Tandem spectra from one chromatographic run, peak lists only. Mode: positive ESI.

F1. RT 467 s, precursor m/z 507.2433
strong (>30%): 507.2426
medium (5-30%): 435.2587 448.2266
weak (<5%): 123.0437 123.0816 197.0810 251.0887 420.2359 434.2166 436.2544 447.2185 449.2320 450.2343 464.2267 479.2458 480.2531 492.2173 505.3713

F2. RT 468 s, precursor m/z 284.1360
strong (>30%): 190.1011 195.0929 196.1010 202.1004 203.1079 204.1155 210.1160 216.0995 217.1069 218.1319 226.1285 230.0969 231.1220 238.1271 239.1359 240.1275 245.1177 252.1284

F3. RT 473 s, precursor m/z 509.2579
strong (>30%): 507.2422 509.2582
medium (5-30%): 123.0419 409.2444 421.2096 435.2575 448.2327 479.2469 481.2677
weak (<5%): 154.0524 407.1910

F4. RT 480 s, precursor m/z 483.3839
strong (>30%): 483.3857
medium (5-30%): 121.1022 123.0423 137.0564 163.0738 179.0705 181.0833 195.0992 209.1168 223.0931 237.1113 237.1490 251.1274 255.1228 267.1259 295.1542 481.2680 481.3711

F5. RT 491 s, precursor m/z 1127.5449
strong (>30%): 535.2745 536.2776
medium (5-30%): 537.2814 593.2792

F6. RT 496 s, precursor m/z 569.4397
strong (>30%): 466.2413 467.2414 567.2646
medium (5-30%): 123.0423 133.1016 137.0569 159.1190 165.0921 181.0857 193.0850 209.0798 221.1557 237.1102 437.2018 536.2468 539.2667 566.2910 569.4352

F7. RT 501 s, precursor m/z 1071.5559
strong (>30%): 535.2737 536.2772 537.2888 538.2926
medium (5-30%): 539.2952

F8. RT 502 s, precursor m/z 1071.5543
strong (>30%): 535.2740 537.2896 538.2922
medium (5-30%): 536.2773 539.2969

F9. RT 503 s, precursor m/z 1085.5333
strong (>30%): 535.2752 536.2767 537.2897 538.2922
medium (5-30%): 539.2957
weak (<5%): 549.2501

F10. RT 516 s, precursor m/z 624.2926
strong (>30%): 622.0323
medium (5-30%): 477.9941 540.0095 545.2582 546.2619 573.2549 605.2800 606.2833 624.2935

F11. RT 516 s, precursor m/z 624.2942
strong (>30%): 622.0322
medium (5-30%): 477.9931 540.0095 545.2585 546.2618 558.0191 573.2518 605.2814 606.2832 624.2935

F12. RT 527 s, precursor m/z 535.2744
strong (>30%): 535.2742
medium (5-30%): 123.0423 255.1177 507.2775
weak (<5%): 137.0595 139.0766 177.0917 197.0818 237.1131 282.2821 305.1373 321.2435 329.1574 351.1801 403.1988 476.2524 509.2969 533.3725

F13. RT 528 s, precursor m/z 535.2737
strong (>30%): 535.2750
medium (5-30%): 123.0427 181.0873 197.0800 237.1121 255.1210 507.2770 533.3737
weak (<5%): 123.0832 137.0570 179.1098 195.0987 235.0952 235.1326 279.1228 329.1575 437.2728 508.2794

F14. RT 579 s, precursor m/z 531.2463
strong (>30%): 123.0436 137.0565 195.1016 197.0787 255.1212 529.4273
medium (5-30%): 121.0633 165.0550 179.0676 181.0865 193.0852 209.0788 211.0964 251.1296 253.1072 267.1201 271.1147 329.1555

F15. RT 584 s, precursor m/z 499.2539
strong (>30%): 123.0431 137.0589 181.0832 183.0660 193.0850 195.1013 197.0805 223.0956 237.1106 251.1263 253.1071 255.1231 295.1525
medium (5-30%): 121.0651 179.0682 221.1128 497.2372 497.2669

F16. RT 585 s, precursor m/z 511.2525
strong (>30%): 123.0413 181.0852 193.0860 209.0802 237.1114 262.2552 263.2567
medium (5-30%): 121.0625 137.0581 177.0896 179.0691 183.0643 195.1035 221.1167 223.0945 251.1258 267.1222 509.2724

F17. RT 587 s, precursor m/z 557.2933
strong (>30%): 123.0426 137.0573 181.0836 195.0993 197.0791 237.1121 251.1281 255.1225 295.1544 313.1634 557.2939
medium (5-30%): 163.0755 179.0696 209.0774 235.1317 281.1301 311.1464 555.2801

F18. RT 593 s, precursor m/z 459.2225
strong (>30%): 121.0643 123.0426 137.0587 165.0531 183.0652 197.0805 237.1104 255.1222 269.1367
medium (5-30%): 125.0219 138.0654 179.0683 181.0841 195.1004 221.1149 329.1568 457.2397 459.2278

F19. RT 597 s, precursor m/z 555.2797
strong (>30%): 123.0423 237.1113 262.2549
medium (5-30%): 137.0580 179.0684 181.0848 193.0848 195.1009 197.0789 223.0924 250.2523 251.1291 255.1230 263.2569 280.2659 295.1533 553.2827 555.2828

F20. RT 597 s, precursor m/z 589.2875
strong (>30%): 123.0419 137.0573 181.0846 195.1001 197.0804 211.0965 237.1101 255.1219 329.1589 587.5024 587.5487
medium (5-30%): 179.0697 183.0642 193.0845 223.0938 311.1512 313.1646 586.4895

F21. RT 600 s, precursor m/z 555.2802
strong (>30%): 123.0421 137.0581 181.0852 195.0995 197.0820 209.0772 237.1101 251.1276 262.2549 295.1519
medium (5-30%): 163.0749 165.0534 179.0686 193.0838 263.2570 267.1273 311.1463 553.2541

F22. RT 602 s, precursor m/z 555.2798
strong (>30%): 123.0430 137.0599 181.0847 195.1007 197.0780 209.0781 237.1116 251.1258 262.2545 267.1194 295.1508 311.1469 553.2684 553.2972
medium (5-30%): 177.0897 179.0692 221.1145 293.1388

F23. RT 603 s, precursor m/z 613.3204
strong (>30%): 123.0423 181.0851 193.0840 195.1011 197.0796 209.0789 235.1333 237.1112 255.1209 295.1540 311.1487 329.1578
medium (5-30%): 137.0586 179.0674 223.0960 251.1263 313.1662 611.4941

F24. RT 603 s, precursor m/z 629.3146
strong (>30%): 123.0429 137.0582 181.0844 195.0997 197.0787 237.1106 251.1242 255.1219 311.1482 313.1643 329.1559
medium (5-30%): 211.0954 221.1185 267.1218 295.1499 323.1494 341.1588 385.1867

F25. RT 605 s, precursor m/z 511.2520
strong (>30%): 123.0420 181.0857 209.0794 236.2375 237.1112 264.2707
medium (5-30%): 121.0633 137.0575 179.0701 193.0855 195.1018 197.0782 221.1158 223.0937 267.1212 277.1452 279.1207 509.3110

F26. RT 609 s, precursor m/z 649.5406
strong (>30%): 123.0421 365.2655 649.5402
medium (5-30%): 137.0575 181.0865 193.0831 195.1001 197.0796 223.0943 237.1099 255.1212 295.1547 329.1604 341.1601 343.1705 366.2716 367.2799 647.4319

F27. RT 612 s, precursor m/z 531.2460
strong (>30%): 123.0429 137.0584 181.0848 195.1004 197.0797 211.0940 255.1210 529.4605
medium (5-30%): 179.0687 183.0625 193.0849 209.0801 223.0956 237.1103 271.1151 329.1557 529.2596 529.4158

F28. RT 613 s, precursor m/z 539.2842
strong (>30%): 123.0433 177.0897 181.0848 193.0846 237.1106 262.2540 295.1530
medium (5-30%): 137.0582 195.0993 209.0804 235.1319 251.1258 263.2567 267.1222 280.2636 293.1738 537.2855 539.2855

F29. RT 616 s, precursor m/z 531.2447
strong (>30%): 123.0426 137.0584 181.0845 195.1003 197.0798 209.0778 211.0952 255.1212
medium (5-30%): 121.0655 165.0544 223.0947 237.1107 262.2557 267.1228 283.1152 311.1485 325.1621 529.4510

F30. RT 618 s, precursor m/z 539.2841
strong (>30%): 123.0430 137.0577 181.0853 237.1113 262.2539 295.1533 537.2742
medium (5-30%): 163.0724 179.0679 193.0822 197.0798 209.0804 223.0945 235.1312 251.1244 263.2588 267.1219 280.2636

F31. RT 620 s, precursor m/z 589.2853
strong (>30%): 123.0429 137.0585 179.0688 181.0842 195.1011 197.0792 237.1085 255.1204 329.1587
medium (5-30%): 209.0793 211.0973 253.1437 283.1179 309.1659 311.1486 587.3037 587.4422 587.4902

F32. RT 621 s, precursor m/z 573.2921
strong (>30%): 123.0433 137.0576 179.0697 181.0855 193.0842 195.0988 197.0805 209.0782 237.1108 255.1209 329.1591 571.5090
medium (5-30%): 183.0639 251.1271 295.1578 311.1468 313.1651 573.2943

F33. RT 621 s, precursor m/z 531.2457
strong (>30%): 123.0423 137.0585 181.0850 197.0786 255.1235
medium (5-30%): 165.0519 193.0846 195.0998 209.0789 211.0967 235.1322 237.1120 251.1270 267.1240 311.1493 529.2781 529.4147 529.4599

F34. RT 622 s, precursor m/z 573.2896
strong (>30%): 123.0420 137.0585 181.0837 195.1014 197.0795 237.1113 255.1222 329.1590 571.5079
medium (5-30%): 139.0757 165.0539 193.0818 209.0789 251.1280 253.1065 295.1538 313.1642 552.5358

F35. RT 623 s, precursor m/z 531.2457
strong (>30%): 123.0423 137.0578 181.0839 197.0799 211.0957 255.1227 529.2689 529.4219 529.4584
medium (5-30%): 179.0701 193.0849 195.0998 209.0799 237.1097 267.1226 325.1650 329.1581 343.1749

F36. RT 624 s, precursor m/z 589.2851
strong (>30%): 123.0422 137.0584 181.0844 183.0641 195.1010 197.0809 255.1231 329.1604
medium (5-30%): 179.0688 207.1014 209.0802 237.1121 239.1268 267.1222 283.1141 311.1448 325.1651 587.5483

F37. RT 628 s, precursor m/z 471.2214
strong (>30%): 123.0427 181.0859 209.0792 267.1248
medium (5-30%): 137.0575 179.0690 183.0646 191.0709 193.0857 195.0979 197.0797 221.1172 235.1305 237.1123 255.1207 281.1382 469.2446 469.2981

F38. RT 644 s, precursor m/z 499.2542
strong (>30%): 123.0422 137.0584 181.0844 195.1002 197.0790 223.0954 237.1107 255.1209
medium (5-30%): 179.1052 183.0641 193.0826 209.0810 221.1158 235.1293 267.1227 295.1530 309.1704 497.2662

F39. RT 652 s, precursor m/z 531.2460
strong (>30%): 123.0430 137.0580 181.0835 193.0847 195.1012 197.0800 209.0798 211.0954 255.1203 267.1242
medium (5-30%): 139.0741 165.0533 183.0629 237.1127 251.1271 295.1533 329.1567 529.3890

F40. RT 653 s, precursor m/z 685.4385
strong (>30%): 685.4384
medium (5-30%): 123.0421 195.0999 197.0789 329.1602
weak (<5%): 137.0579 179.0690 181.0860 193.0863 223.0943 237.1115 255.1214 295.1562 311.1472 323.1491 341.1601 343.1776 385.1853

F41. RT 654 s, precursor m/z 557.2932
strong (>30%): 123.0426 137.0581 181.0844 195.1012 197.0776 237.1116 255.1227 311.1477 557.2977
medium (5-30%): 121.0639 183.0645 193.0858 209.0798 223.0944 295.1555 309.1321 309.1673 555.3185

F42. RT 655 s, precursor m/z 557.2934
strong (>30%): 123.0424 137.0582 179.0687 181.0855 183.0641 195.0998 197.0785 209.0792 223.0955 235.1308 237.1110 251.1257 253.1068 255.1208 295.1536 313.1659 555.2755 557.2991

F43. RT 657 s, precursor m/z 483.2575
strong (>30%): 123.0424 137.0575 163.0749 177.0899 179.0692 179.1049 181.0850 193.0847 195.1020 209.0775 235.1300 237.1096 251.1275 293.1416 293.1751 295.1528 481.2487 483.2592

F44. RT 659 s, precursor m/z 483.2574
strong (>30%): 123.0415 137.0593 177.0898 181.0841 193.0849 195.0998 197.0788 209.0815 223.0960 235.1320 237.1118 251.1263 293.1371 295.1542 481.2744 483.2578
medium (5-30%): 121.0619 481.2452

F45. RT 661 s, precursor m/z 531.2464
strong (>30%): 123.0425 137.0592 181.0860 197.0794 209.0784 255.1207
medium (5-30%): 179.0691 183.0642 193.0847 195.0992 207.1003 211.0945 237.1131 251.1256 267.1217 269.1368 329.1577 529.2752

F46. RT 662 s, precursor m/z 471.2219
strong (>30%): 123.0430 181.0838 197.0785 209.0810 237.1094
medium (5-30%): 121.0642 137.0582 179.0684 193.0853 207.1000 223.0947 235.1288 251.1252 255.1197 265.1049 267.1232 469.2078 469.2443

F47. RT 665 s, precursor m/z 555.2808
strong (>30%): 121.0633 123.0423 137.0590 179.0686 181.0844 193.0861 195.1009 197.0812 209.0817 221.1156 235.1341 237.1094 251.1271 255.1239 267.1210 295.1544 311.1491 553.2942

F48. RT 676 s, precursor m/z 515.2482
strong (>30%): 123.0429 137.0580 181.0856 195.0999 197.0793 237.1104 255.1221
medium (5-30%): 179.0692 179.1080 183.0622 193.0854 209.0808 211.0930 223.0929 251.1275 267.1207 269.1359 325.1630

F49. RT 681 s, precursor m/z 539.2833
strong (>30%): 237.1103 282.2811
medium (5-30%): 123.0419 137.0579 181.0854 193.0838 195.1016 209.0791 223.0980 235.1312 267.1219 277.1408 281.2974 283.2831 295.1524 299.3062 537.2597 539.2823

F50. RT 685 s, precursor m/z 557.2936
strong (>30%): 123.0421 137.0571 179.1061 181.0850 183.0639 193.0849 195.1007 197.0775 209.0799 211.0938 223.0955 235.1317 237.1105 251.1278 255.1215 295.1522 311.1459 555.2795

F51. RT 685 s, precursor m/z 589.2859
strong (>30%): 123.0422 137.0578 181.0843 183.0634 195.0996 197.0796 209.0788 237.1117 251.1284 255.1217 269.1383 311.1475 329.1581 587.2929
medium (5-30%): 211.0938 221.1167 295.1537 325.1628

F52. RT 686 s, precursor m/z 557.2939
strong (>30%): 123.0426 137.0580 179.0694 181.0845 195.1004 197.0779 209.0802 223.0939 237.1107 251.1258 255.1211 295.1521 311.1485 313.1613
medium (5-30%): 177.0900 179.1030 235.1296 277.1421

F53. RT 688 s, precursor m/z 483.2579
strong (>30%): 123.0419 181.0844 195.1000 209.0795 223.0951 235.1319 237.1117 295.1520 351.1798 481.2413 483.2599
medium (5-30%): 137.0599 165.0534 179.0690 179.1048 277.1421 279.1225 293.1374

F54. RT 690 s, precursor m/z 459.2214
strong (>30%): 123.0425 137.0576 165.0535 179.0679 181.0848 183.0638 195.1000 197.0796 255.1204 269.1373 329.1580
medium (5-30%): 121.0622 179.1039 237.1103 253.1416 295.1534 325.1617 457.3514

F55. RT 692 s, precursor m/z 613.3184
strong (>30%): 123.0424 137.0591 181.0847 183.0616 195.0999 197.0792 209.0804 211.0959 235.1313 237.1101 251.1263 255.1221 267.1209 295.1505 309.1294 311.1458 313.1643 329.1590

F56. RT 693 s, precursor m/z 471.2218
strong (>30%): 123.0430 137.0591 181.0845 197.0781 209.0795 223.0950 267.1216
medium (5-30%): 139.0735 179.0692 179.1055 183.0610 193.0861 195.1014 207.1018 211.0954 237.1107 255.1200 469.2434

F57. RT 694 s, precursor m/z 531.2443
strong (>30%): 123.0425 137.0566 179.0685 181.0833 183.0637 193.0845 195.0994 197.0790 209.0796 237.1098 255.1214 267.1213 271.1128 529.4227
medium (5-30%): 251.1268 253.1060 269.1368 311.1459

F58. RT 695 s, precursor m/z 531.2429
strong (>30%): 123.0420 137.0588 181.0842 195.1006 197.0790 209.0802 255.1218
medium (5-30%): 121.0621 179.0687 183.0640 211.0960 237.1106 267.1218 269.1337 283.1170 325.1630 529.2650 529.4189

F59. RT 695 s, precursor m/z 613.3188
strong (>30%): 123.0425 137.0577 181.0846 183.0630 193.0852 195.1002 197.0806 209.0801 235.1311 237.1105 255.1230 267.1190 295.1511 311.1459 313.1644 329.1582
medium (5-30%): 325.1623 611.3391

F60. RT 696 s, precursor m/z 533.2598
strong (>30%): 123.0422 137.0590 181.0844 183.0637 197.0806 255.1217
medium (5-30%): 165.0535 179.0688 193.0822 195.0996 211.0955 237.1115 253.1041 256.1288 267.1193 531.2831 531.3358 531.3876

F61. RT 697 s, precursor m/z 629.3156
strong (>30%): 123.0427 137.0583 181.0851 183.0632 193.0849 195.1009 197.0785 209.0800 237.1093 255.1206 311.1491 329.1579
medium (5-30%): 211.0928 223.0929 267.1208 269.1360 313.1634 323.1478

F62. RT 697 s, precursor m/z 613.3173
strong (>30%): 123.0429 137.0581 181.0839 193.0851 195.1004 197.0801 223.0944 237.1106 251.1261 253.1061 255.1208 295.1521 311.1493 313.1632 329.1595 369.1909 611.3084 613.3184

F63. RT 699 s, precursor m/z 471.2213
strong (>30%): 123.0425 137.0570 181.0835 193.0839 209.0803 237.1090 267.1213
medium (5-30%): 121.0623 179.0683 195.1002 197.0775 207.1006 211.0943 223.0916 235.1330 255.1217 281.1349 469.2445

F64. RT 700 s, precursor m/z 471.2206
strong (>30%): 123.0432 137.0586 181.0832 193.0838 197.0786 209.0786 223.0930 237.1122 267.1198
medium (5-30%): 183.0608 195.0993 211.0952 221.1138 255.1189 281.1382 283.1169 469.2342 469.3254

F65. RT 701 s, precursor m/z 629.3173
strong (>30%): 123.0429 137.0570 181.0839 183.0636 195.0991 197.0801 237.1115 255.1208 295.1516 311.1480 313.1631 323.1495 327.1388 329.1588
medium (5-30%): 193.0847 209.0780 223.0942 341.1599

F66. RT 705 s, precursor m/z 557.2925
strong (>30%): 123.0426 137.0591 181.0844 195.0998 197.0785 209.0805 223.0952 237.1100 255.1222 557.2954
medium (5-30%): 179.0697 179.1041 193.0846 211.0936 251.1250 253.1413 295.1526 311.1474

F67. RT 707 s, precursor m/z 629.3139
strong (>30%): 123.0428 137.0591 181.0840 183.0637 193.0830 195.0999 197.0803 209.0803 223.0946 237.1109 255.1202 295.1528 311.1488 323.1469 325.1661 329.1585 341.1619
medium (5-30%): 313.1612

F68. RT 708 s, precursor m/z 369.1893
strong (>30%): 123.0414 179.0677 179.1047 181.0824 183.0633 197.0798 209.0774 223.0943 237.1117 255.1202 309.1700 367.1734
medium (5-30%): 121.0617 137.0591 165.0545 295.1526 367.2053 369.1860

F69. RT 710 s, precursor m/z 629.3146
strong (>30%): 123.0414 137.0594 179.0697 181.0841 193.0852 195.1000 197.0792 209.0799 237.1106 251.1252 255.1227 267.1193 313.1638 325.1634 329.1562
medium (5-30%): 309.1707 341.1580 627.3298

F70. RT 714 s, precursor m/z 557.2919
strong (>30%): 123.0415 137.0587 165.0531 181.0843 195.1006 197.0790 209.0798 211.0951 223.0945 235.1319 237.1102 239.1261 251.1269 253.1418 255.1217 295.1510 311.1472
medium (5-30%): 121.0625

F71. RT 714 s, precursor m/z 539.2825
strong (>30%): 123.0416 179.0678 179.1050 181.0835 195.0997 209.0809 221.1140 223.0949 235.1289 237.1098 251.1277 295.1521 537.2661 539.2750
medium (5-30%): 137.0586 197.0790 277.1420 351.1820

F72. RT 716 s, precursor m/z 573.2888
strong (>30%): 123.0417 137.0576 181.0838 195.0983 197.0793 211.0950 237.1101 255.1201 295.1534 329.1584
medium (5-30%): 179.0688 183.0617 209.0796 223.0965 253.1406 267.1201 311.1483 313.1652

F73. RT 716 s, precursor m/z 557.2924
strong (>30%): 123.0422 137.0572 179.0692 181.0840 195.1002 197.0791 209.0806 235.1313 237.1102 255.1208 295.1530 557.2970
medium (5-30%): 193.0839 223.0937 251.1265 311.1463 367.2103 555.2823

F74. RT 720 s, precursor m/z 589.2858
strong (>30%): 123.0416 137.0589 165.0541 181.0847 193.0836 195.0983 197.0804 209.0797 211.0943 223.0932 237.1096 251.1290 255.1207 311.1469 329.1565
medium (5-30%): 183.0622 253.1054 587.3029

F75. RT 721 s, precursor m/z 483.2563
strong (>30%): 123.0421 137.0579 179.0693 181.0846 183.0627 193.0831 195.0989 209.0788 223.0954 235.1333 237.1105 251.1267 253.1413 255.1186 295.1520 353.1934 481.2668 483.2550

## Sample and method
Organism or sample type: Ceratotherium simum simum
Acquired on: maXis
Preparation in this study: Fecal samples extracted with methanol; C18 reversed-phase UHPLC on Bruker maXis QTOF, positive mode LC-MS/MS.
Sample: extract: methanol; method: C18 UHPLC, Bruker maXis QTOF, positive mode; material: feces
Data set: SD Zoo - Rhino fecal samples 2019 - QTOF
